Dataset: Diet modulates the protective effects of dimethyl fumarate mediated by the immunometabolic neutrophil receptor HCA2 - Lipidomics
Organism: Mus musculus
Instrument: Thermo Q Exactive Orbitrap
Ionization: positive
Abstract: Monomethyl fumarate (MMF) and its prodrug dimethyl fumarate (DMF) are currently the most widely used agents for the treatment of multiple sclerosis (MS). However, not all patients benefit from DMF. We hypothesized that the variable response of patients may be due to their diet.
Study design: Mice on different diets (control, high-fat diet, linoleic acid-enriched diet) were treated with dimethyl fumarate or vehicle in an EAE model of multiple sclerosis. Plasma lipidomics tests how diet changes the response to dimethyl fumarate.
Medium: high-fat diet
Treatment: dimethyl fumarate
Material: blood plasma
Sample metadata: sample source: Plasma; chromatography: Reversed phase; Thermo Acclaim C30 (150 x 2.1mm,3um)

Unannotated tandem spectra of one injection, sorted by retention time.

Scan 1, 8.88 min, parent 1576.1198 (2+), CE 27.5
313.275[58]; 478.331[74]; 489.237[28]; 526.331[128]; 527.332[42]; 532.977[23]; 599.506[81]; 600.510[31]; 621.487[999]; 622.490[470]; 622.587[33]; 623.496[40]; 720.264[25]; 745.479[652]; 746.482[256]; 747.491[48]; 782.572[345]; 783.575[150]; 796.595[29]; 804.553[768]; 805.557[382]; 806.558[51]; 1056.755[27]; 1184.847[42]; 1368.424[32]; 1565.133[31]; 1576.128[45]; 1587.144[33]

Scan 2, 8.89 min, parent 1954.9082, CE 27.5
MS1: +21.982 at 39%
184.074[999]; 198.089[26]; 621.491[33]; 782.573[99]

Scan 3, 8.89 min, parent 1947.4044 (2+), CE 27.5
279.994[107]; 504.268[143]; 528.813[151]; 600.516[194]; 621.491[905]; 622.495[342]; 745.487[520]; 746.487[206]; 782.572[999]; 783.580[492]; 804.554[959]; 805.562[350]; 1917.106[192]; 2081.605[198]; 2197.621[194]; 2631.732[200]

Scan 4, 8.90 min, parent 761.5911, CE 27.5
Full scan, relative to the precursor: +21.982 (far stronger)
60.081[27]; 86.096[40]; 91.952[61]; 184.074[999]; 185.078[316]; 186.078[237]

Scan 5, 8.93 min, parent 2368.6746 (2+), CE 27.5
453.231[21]; 489.240[33]; 599.505[74]; 621.487[999]; 622.491[217]; 745.481[596]; 746.485[171]; 782.575[60]; 796.590[55]; 804.554[943]; 805.556[193]; 819.518[21]; 1379.896[25]; 1564.147[27]; 1565.144[28]; 1586.116[62]; 1587.149[36]; 2447.427[29]; 4278.943[32]

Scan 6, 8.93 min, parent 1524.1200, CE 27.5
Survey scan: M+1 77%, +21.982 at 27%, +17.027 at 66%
125.000[40]; 184.074[999]; 782.574[27]

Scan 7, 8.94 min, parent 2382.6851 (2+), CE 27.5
489.240[36]; 599.506[68]; 600.507[34]; 621.487[964]; 622.489[350]; 623.492[67]; 647.502[238]; 648.505[94]; 745.480[638]; 746.485[292]; 747.486[50]; 771.495[154]; 772.506[55]; 782.571[48]; 796.587[54]; 804.554[999]; 805.556[439]; 806.559[85]; 830.570[187]; 831.568[100]; 1586.097[54]; 1587.119[46]; 1588.117[31]; 1594.909[23]; 1613.117[25]; 2901.213[21]

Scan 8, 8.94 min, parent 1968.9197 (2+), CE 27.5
355.646[22]; 446.910[27]; 493.756[27]; 526.332[41]; 621.486[293]; 622.488[189]; 623.493[54]; 647.510[28]; 745.478[158]; 746.487[78]; 747.487[55]; 782.571[999]; 783.575[368]; 784.577[88]; 796.592[63]; 797.596[34]; 804.557[235]; 805.556[191]; 806.566[56]; 808.587[229]; 809.590[78]; 1481.146[36]; 1564.133[104]; 1565.142[124]; 1590.169[55]; 1709.748[37]; 3426.173[43]

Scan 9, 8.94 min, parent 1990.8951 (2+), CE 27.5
313.275[35]; 489.240[38]; 599.505[83]; 621.487[999]; 622.491[293]; 623.495[33]; 647.503[279]; 648.504[84]; 745.480[671]; 746.485[203]; 771.497[157]; 772.501[55]; 796.588[38]; 804.554[819]; 805.559[266]; 806.568[30]; 830.569[234]; 831.574[80]; 1015.089[20]; 1586.130[45]; 1587.096[24]; 3927.325[24]

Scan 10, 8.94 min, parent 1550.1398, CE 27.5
125.000[30]; 184.074[999]; 185.078[58]

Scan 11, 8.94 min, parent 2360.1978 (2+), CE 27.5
326.803[50]; 478.023[49]; 621.489[283]; 622.490[163]; 693.841[44]; 745.479[239]; 746.489[100]; 782.571[999]; 783.571[438]; 784.585[86]; 796.580[55]; 802.092[53]; 804.554[322]; 805.555[262]; 808.588[230]; 809.590[111]; 830.578[67]; 1564.139[143]; 1565.146[110]; 1587.136[87]

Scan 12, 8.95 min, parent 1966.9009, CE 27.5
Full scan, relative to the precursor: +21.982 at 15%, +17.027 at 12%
146.982[85]; 184.074[999]; 185.077[28]; 198.090[61]; 471.112[23]; 599.511[56]; 621.488[429]; 622.492[157]; 745.481[177]; 746.484[70]; 782.569[39]; 804.554[206]; 805.563[87]; 1787.226[24]

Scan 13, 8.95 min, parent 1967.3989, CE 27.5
146.982[61]; 184.074[999]; 185.077[35]; 198.090[50]; 507.755[26]; 507.823[21]; 599.509[40]; 621.487[327]; 622.491[150]; 745.477[192]; 746.486[52]; 782.577[54]; 783.577[21]; 804.549[134]; 805.565[58]

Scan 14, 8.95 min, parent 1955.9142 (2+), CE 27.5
293.243[52]; 318.618[47]; 373.488[60]; 745.472[91]; 782.572[999]; 783.575[395]; 796.595[101]; 804.550[73]; 854.280[69]; 1564.128[194]; 1565.145[78]

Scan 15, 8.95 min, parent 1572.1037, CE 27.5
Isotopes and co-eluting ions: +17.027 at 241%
125.000[33]; 146.982[21]; 184.074[999]; 466.799[20]; 647.504[110]; 771.498[35]; 831.575[21]; 1021.270[21]; 1367.921[21]

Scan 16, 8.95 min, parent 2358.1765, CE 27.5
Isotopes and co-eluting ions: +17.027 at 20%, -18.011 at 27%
163.443[28]; 176.401[23]; 184.074[999]; 194.372[32]; 198.089[64]; 313.275[42]; 403.085[34]; 413.485[33]; 564.056[44]; 621.488[385]; 622.492[169]; 745.478[178]; 746.488[83]; 782.570[63]; 804.554[219]; 805.556[116]; 832.349[41]; 999.909[45]; 1076.549[40]; 1354.330[45]; 1536.859[51]; 1701.722[52]

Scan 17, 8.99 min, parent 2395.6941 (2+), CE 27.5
597.487[58]; 599.507[55]; 600.506[35]; 621.487[944]; 622.490[367]; 623.492[61]; 625.525[54]; 647.502[714]; 648.506[225]; 649.507[41]; 721.479[44]; 745.480[718]; 746.483[250]; 747.483[34]; 771.495[481]; 772.499[178]; 780.551[113]; 782.572[39]; 796.585[37]; 804.553[999]; 805.558[455]; 806.567[80]; 830.569[791]; 831.572[291]; 832.580[60]; 1612.126[47]; 1613.144[62]; 1614.123[37]

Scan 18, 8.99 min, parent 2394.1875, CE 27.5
184.074[655]; 198.090[185]; 211.470[35]; 222.287[34]; 322.686[37]; 339.289[46]; 377.129[40]; 447.262[37]; 507.703[72]; 526.329[79]; 597.485[59]; 599.504[56]; 600.514[49]; 621.486[999]; 622.491[197]; 625.522[53]; 647.502[564]; 648.508[95]; 745.478[439]; 746.490[98]; 771.500[242]; 802.993[48]; 804.554[506]; 805.561[74]; 830.574[237]; 831.571[67]; 1596.858[65]; 1972.224[62]

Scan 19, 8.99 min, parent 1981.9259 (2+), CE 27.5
597.488[317]; 598.497[162]; 621.487[765]; 622.488[570]; 623.496[208]; 647.504[724]; 648.505[499]; 649.515[173]; 721.481[261]; 745.479[661]; 746.487[359]; 758.579[123]; 771.496[434]; 772.502[267]; 780.552[348]; 781.563[238]; 782.570[999]; 783.576[410]; 804.552[759]; 805.556[637]; 806.566[200]; 808.586[826]; 809.595[225]; 830.570[755]; 831.572[469]; 832.582[162]; 1590.162[141]; 1591.131[172]

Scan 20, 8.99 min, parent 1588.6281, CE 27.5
125.000[32]; 146.982[211]; 184.074[999]; 185.077[27]; 198.090[72]; 489.239[22]; 526.330[28]; 575.506[43]; 597.488[144]; 598.492[39]; 599.507[26]; 621.486[242]; 622.490[200]; 623.494[61]; 625.526[26]; 647.504[268]; 648.503[53]; 721.485[73]; 745.483[78]; 746.487[61]; 747.488[23]; 771.496[84]; 780.550[74]; 804.549[61]; 805.553[50]; 806.569[21]; 830.574[75]; 831.582[25]

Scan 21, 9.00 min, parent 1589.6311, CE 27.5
146.982[42]; 184.074[999]; 198.090[25]; 597.487[23]; 621.492[27]; 647.504[50]; 648.507[37]; 771.495[21]; 782.573[29]

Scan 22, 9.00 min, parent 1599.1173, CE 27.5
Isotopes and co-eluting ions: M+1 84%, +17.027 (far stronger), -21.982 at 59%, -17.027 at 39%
111.067[29]; 125.000[27]; 128.237[24]; 145.455[27]; 146.982[95]; 184.074[999]; 185.078[53]; 198.087[32]; 292.021[44]; 351.536[44]; 621.492[176]; 647.505[85]; 771.505[82]; 1270.311[68]

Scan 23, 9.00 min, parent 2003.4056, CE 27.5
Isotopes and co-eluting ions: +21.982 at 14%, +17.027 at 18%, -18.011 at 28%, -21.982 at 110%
146.982[310]; 151.357[57]; 184.074[416]; 187.062[67]; 198.089[199]; 200.868[79]; 457.593[93]; 522.706[104]; 526.330[163]; 609.777[115]; 621.487[953]; 622.493[237]; 647.500[999]; 648.506[299]; 745.482[392]; 771.498[412]; 780.563[135]; 804.556[402]; 830.571[276]; 872.663[110]; 1215.003[109]

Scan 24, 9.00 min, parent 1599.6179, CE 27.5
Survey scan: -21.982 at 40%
110.379[33]; 125.000[38]; 146.982[213]; 184.074[999]; 217.138[41]; 239.704[47]; 247.371[47]; 419.158[45]; 451.192[56]; 621.487[331]; 647.504[220]; 648.515[88]; 728.717[54]; 745.481[83]; 804.547[120]; 1104.968[62]

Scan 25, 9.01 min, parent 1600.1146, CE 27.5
125.000[46]; 127.255[38]; 146.982[264]; 153.627[43]; 159.522[42]; 184.074[999]; 541.886[70]; 597.487[71]; 621.489[668]; 622.494[179]; 647.503[525]; 648.509[106]; 745.483[246]; 771.498[104]; 804.552[166]

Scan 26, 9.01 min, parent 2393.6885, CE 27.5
184.074[999]; 188.751[93]; 198.089[170]; 351.726[161]; 516.177[158]; 621.489[703]; 622.490[253]; 647.506[471]; 721.475[171]; 722.490[145]; 745.481[280]; 771.495[259]; 780.561[204]; 804.556[322]; 805.563[174]; 830.568[290]; 1991.581[194]

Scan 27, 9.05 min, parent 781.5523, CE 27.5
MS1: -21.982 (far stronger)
81.070[34]; 86.097[308]; 87.100[41]; 91.950[40]; 95.086[30]; 146.982[999]; 147.986[55]; 184.074[597]; 575.508[25]; 576.508[162]; 597.484[63]; 598.491[392]; 722.486[81]; 781.553[30]

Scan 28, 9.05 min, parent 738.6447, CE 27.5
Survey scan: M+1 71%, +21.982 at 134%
86.097[44]; 91.950[23]; 184.074[999]

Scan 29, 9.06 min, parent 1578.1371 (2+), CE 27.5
292.574[250]; 300.849[239]; 324.133[225]; 357.930[321]; 374.260[280]; 597.487[789]; 647.508[999]; 706.586[337]; 721.482[431]; 758.571[785]; 780.554[383]; 808.599[415]; 820.590[407]; 830.568[642]; 916.186[343]; 1009.929[359]; 1105.429[315]; 1584.129[381]; 1710.397[413]; 2989.592[418]

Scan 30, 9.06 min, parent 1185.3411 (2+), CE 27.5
181.341[245]; 184.073[597]; 234.563[311]; 253.305[337]; 421.209[316]; 426.087[354]; 473.117[410]; 570.104[333]; 597.489[999]; 598.493[941]; 603.280[357]; 647.504[554]; 648.508[702]; 683.565[409]; 721.478[532]; 772.506[361]; 780.561[854]; 781.562[600]; 830.577[481]
